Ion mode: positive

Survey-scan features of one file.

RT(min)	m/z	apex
13.47	145.952	2.4e1
13.48	101.072	2.0e1
13.49	447.258	3.3e1
13.49	109.521	6.1e0
13.50	140.997	4.3e1
13.50	112.519	3.7e1
13.50	465.264	3.5e1
13.50	130.970	9.1e0
13.50	112.956	6.9e0
13.51	100.014	2.4e1
13.52	243.885	3.7e1
13.53	186.979	3.4e1
13.53	125.969	9.7e0
13.53	140.468	7.1e0
13.54	113.518	6.1e0
13.55	144.983	1.5e1
13.56	182.970	3.4e1
13.56	101.508	1.4e1
13.56	421.350	7.1e0
13.56	452.403	6.5e0
13.56	158.005	5.1e0
13.56	158.961	3.0e1
13.56	165.993	1.7e1
13.56	505.258	1.5e1
13.56	466.425	9.1e0
13.57	195.997	8.7e0
13.58	834.659	5.5e0
13.59	223.992	2.2e1
13.59	111.971	8.7e0
13.60	302.982	1.4e1
13.60	138.977	1.3e1
13.61	256.909	1.1e1
13.61	145.958	3.4e1
13.61	465.269	2.5e1
13.61	112.966	9.1e0
13.61	429.336	8.1e0
13.61	124.962	6.1e0
13.62	243.891	4.3e1
13.64	290.608	1.1e1
13.65	115.967	3.8e1
13.65	270.094	1.0e1
13.66	165.993	1.6e1
13.66	526.450	6.1e0
13.67	834.599	1.3e1
13.67	256.919	1.8e1
13.68	142.992	2.4e1
13.68	178.993	1.4e1
13.68	483.281	1.1e1
13.68	128.952	9.1e0
13.68	182.187	8.0e0
13.70	101.508	1.2e1
13.70	614.481	7.1e0
13.72	243.890	4.3e1
13.72	141.956	3.5e1
13.72	790.586	1.8e1
13.72	144.982	2.1e1
13.72	337.272	9.1e0
13.73	182.965	4.2e1
13.73	746.560	9.1e0
13.74	141.983	4.2e1
13.74	380.334	9.1e0
13.75	834.613	1.4e1
13.75	126.969	6.1e0
13.76	112.968	9.6e0
13.77	312.268	2.6e1
13.77	223.986	2.2e1
13.77	286.909	1.4e1
13.77	114.018	1.2e1
13.77	443.339	1.2e1
13.77	125.968	1.0e1
13.77	566.565	8.1e0
13.77	100.956	7.1e0
13.78	145.955	2.9e1
13.78	570.462	1.1e1
13.78	795.524	1.1e1
13.78	537.204	7.1e0
13.78	128.955	1.1e1
13.78	394.356	8.1e0
13.79	539.200	3.1e1
13.79	399.316	1.5e1
13.79	138.983	1.3e1
13.80	537.195	9.1e0
13.80	159.977	6.4e0
13.81	117.960	1.5e1
13.81	270.106	1.2e1
13.81	125.972	1.0e1
13.81	448.266	9.1e0
13.81	291.890	7.1e0
13.83	241.886	3.0e1
13.83	447.249	2.6e1
13.83	113.967	2.2e1
13.83	438.376	9.1e0
13.84	790.590	2.0e1
13.85	137.967	1.3e1
13.85	101.015	1.0e1
13.87	112.517	3.5e1
13.87	408.377	1.6e1
13.87	187.989	6.9e0
13.88	465.269	4.7e1
13.88	302.983	1.3e1
13.88	101.511	1.3e1
13.89	539.200	3.0e1
13.89	114.015	1.2e1
13.89	274.862	1.1e1
13.89	441.421	6.1e0
13.90	447.256	2.8e1
13.90	158.967	1.5e1
13.90	256.913	1.2e1
13.90	101.007	1.1e1
13.90	606.596	7.1e0
13.90	377.327	7.1e0
13.91	364.346	1.4e1
13.91	791.575	5.1e0
13.92	570.467	1.4e1
13.92	185.988	8.1e0
13.93	165.992	2.2e1
13.93	100.958	1.0e1
13.93	592.606	8.1e0
13.93	149.025	7.1e0
13.94	101.011	1.8e1
13.94	614.503	1.1e1
13.94	128.951	9.4e0
13.96	862.648	7.1e0
13.97	165.986	2.1e1
13.97	101.070	1.9e1
13.98	115.968	3.5e1
13.98	100.012	2.5e1
13.98	795.554	1.0e1
13.99	245.884	2.7e1
13.99	113.964	2.3e1
13.99	422.384	1.2e1
14.00	101.509	1.4e1
14.00	137.967	1.3e1
14.01	399.305	1.1e1
14.01	101.969	7.1e0
14.02	158.968	2.4e1
14.02	790.599	1.4e1
14.03	223.994	2.8e1
14.03	100.966	8.1e0
14.03	125.970	7.6e0
14.04	156.995	1.1e1
14.04	480.459	7.1e0
14.05	241.883	2.5e1
14.05	311.262	1.8e1
14.05	746.586	1.3e1
14.05	658.522	1.0e1
14.05	834.639	1.0e1
14.05	246.881	8.1e0
14.06	839.579	8.1e0
14.07	490.448	6.1e0
14.08	602.572	6.1e0
14.09	244.894	1.2e1
14.09	156.997	8.8e0
14.09	540.450	7.1e0
14.10	142.991	2.3e1
14.10	622.636	9.1e0
14.10	564.545	1.2e1
14.11	570.474	1.2e1
14.12	422.387	1.5e1
14.12	114.014	1.1e1
14.12	487.345	1.1e1
14.13	588.555	1.1e1
14.13	178.991	8.1e0
14.14	146.992	6.1e0
14.15	183.964	1.1e1
14.15	465.254	6.1e0
14.16	243.887	5.2e1
14.16	138.981	1.7e1
14.16	101.007	1.4e1
14.16	101.508	1.4e1
14.17	702.538	1.2e1
14.17	380.337	7.1e0
14.17	620.620	6.1e0
14.17	618.572	5.6e0
14.18	279.235	1.8e1
14.18	100.961	1.1e1
14.18	102.128	1.0e1
14.18	391.828	7.1e0
14.18	187.989	6.1e0
14.19	182.962	5.1e1
14.19	144.987	1.7e1
14.20	101.072	2.5e1
14.20	137.969	1.7e1
14.20	286.906	1.3e1
14.20	606.611	1.1e1
14.20	658.524	1.1e1
14.20	313.904	1.0e1
14.20	508.488	8.1e0
14.21	245.882	2.6e1
14.21	492.469	1.0e1
14.21	540.564	6.2e0
14.21	223.990	2.5e1
14.21	117.964	1.1e1
14.21	125.976	8.1e0
14.21	504.452	7.1e0
14.22	125.968	1.1e1
14.22	684.638	6.8e0
14.23	562.540	1.3e1
14.23	590.564	9.1e0
14.24	142.989	2.1e1
